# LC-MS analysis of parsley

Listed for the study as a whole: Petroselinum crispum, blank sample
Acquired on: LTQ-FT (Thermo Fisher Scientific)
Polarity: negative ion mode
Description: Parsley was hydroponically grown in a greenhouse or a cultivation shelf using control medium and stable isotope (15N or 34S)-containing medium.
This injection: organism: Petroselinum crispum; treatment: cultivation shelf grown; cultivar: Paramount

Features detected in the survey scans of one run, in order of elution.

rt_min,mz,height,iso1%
45.43,839.1717,3.3e4,-
45.43,517.9688,2.8e4,-
45.43,516.9762,2.7e4,-
45.43,552.7494,2.7e4,-
45.43,450.5076,2.6e4,-
45.43,1148.3089,2.5e4,132
45.43,751.7789,2.4e4,-
45.43,561.6374,2.0e4,-
45.43,921.2370,2.0e4,-
45.43,564.7238,1.7e4,-
45.43,1159.7876,1.7e4,-
45.43,481.5662,1.6e4,-
45.43,325.1531,1.6e4,-
45.43,563.2495,1.6e4,-
45.43,425.1957,1.6e4,-
45.43,563.5438,1.5e4,-
45.43,345.4672,1.4e4,-
45.43,609.6469,1.3e4,-
45.46,561.1992,6.6e4,-
45.46,614.7446,6.6e4,-
45.46,563.8383,5.4e4,-
45.46,1124.1286,5.3e4,-
45.46,1316.3442,5.2e4,-
45.46,519.2148,4.5e4,47
45.46,1125.8876,4.2e4,-
45.46,552.7572,4.1e4,-
45.46,1315.6761,3.9e4,98
45.46,520.3415,3.7e4,-
45.46,841.1334,3.4e4,-
45.46,1348.9421,3.4e4,-
45.46,1343.9014,3.1e4,-
45.46,1381.8505,2.9e4,-
45.46,611.6090,2.4e4,-
45.46,518.7156,2.2e4,-
45.46,518.5907,2.0e4,-
45.46,562.5158,1.9e4,-
45.46,448.5414,1.8e4,-
45.46,516.8523,1.8e4,-
45.46,846.1909,1.7e4,-
45.46,1128.2234,1.7e4,-
45.46,616.8530,1.6e4,-
45.46,837.2181,1.5e4,-
45.46,450.4136,1.3e4,-
45.50,612.6506,6.0e4,-
45.50,1120.6262,5.8e4,-
45.50,1198.8152,5.7e4,83
45.50,1127.2415,5.5e4,65
45.50,614.1518,4.9e4,-
45.50,1127.6531,4.9e4,-
45.50,562.0761,4.6e4,-
45.50,690.9176,4.5e4,-
45.50,1122.3751,4.4e4,-
45.50,552.7396,3.9e4,-
45.50,674.4886,3.4e4,-
45.50,847.0763,3.3e4,-
45.50,517.3480,3.0e4,-
45.50,653.1362,2.8e4,-
45.50,368.4959,2.7e4,-
45.50,516.2342,2.3e4,-
45.50,518.9651,2.3e4,-
45.50,345.4625,2.2e4,-
45.50,1129.4228,2.2e4,-
45.50,564.1315,2.2e4,-
45.50,870.2244,2.2e4,-
45.50,502.4890,2.1e4,-
45.50,1127.3363,1.9e4,-
45.50,516.7287,1.8e4,-
45.50,450.7900,1.6e4,-
45.50,960.9698,1.5e4,-
45.50,1054.3526,1.3e4,-
45.50,1173.3442,1.3e4,-
45.53,962.2559,7.0e4,-
45.53,677.0276,4.9e4,-
45.53,1256.3348,4.6e4,74
45.53,846.0798,3.8e4,-
45.53,560.7619,3.4e4,-
45.53,1354.0201,3.2e4,-
45.53,671.9684,2.9e4,-
45.53,483.7247,2.9e4,-
45.53,481.7809,2.2e4,-
45.53,519.5898,2.1e4,83
45.53,840.1518,2.0e4,-
45.53,611.9559,1.9e4,-
45.53,517.4719,1.9e4,-
45.53,1145.7798,1.7e4,-
45.53,843.7666,1.3e4,156
45.57,609.1284,6.5e4,63
45.57,916.2392,5.9e4,89
45.57,1190.2838,5.7e4,62
45.57,967.4319,5.2e4,-
45.57,949.2265,5.1e4,59
45.57,675.7556,4.4e4,-
45.57,667.1526,3.9e4,-
45.57,520.4669,3.6e4,68
45.57,482.1038,3.2e4,-
45.57,966.1322,3.0e4,-
45.57,518.3420,2.7e4,91
45.57,479.8529,2.7e4,-
45.57,518.0931,2.4e4,-
45.57,845.0859,2.2e4,-
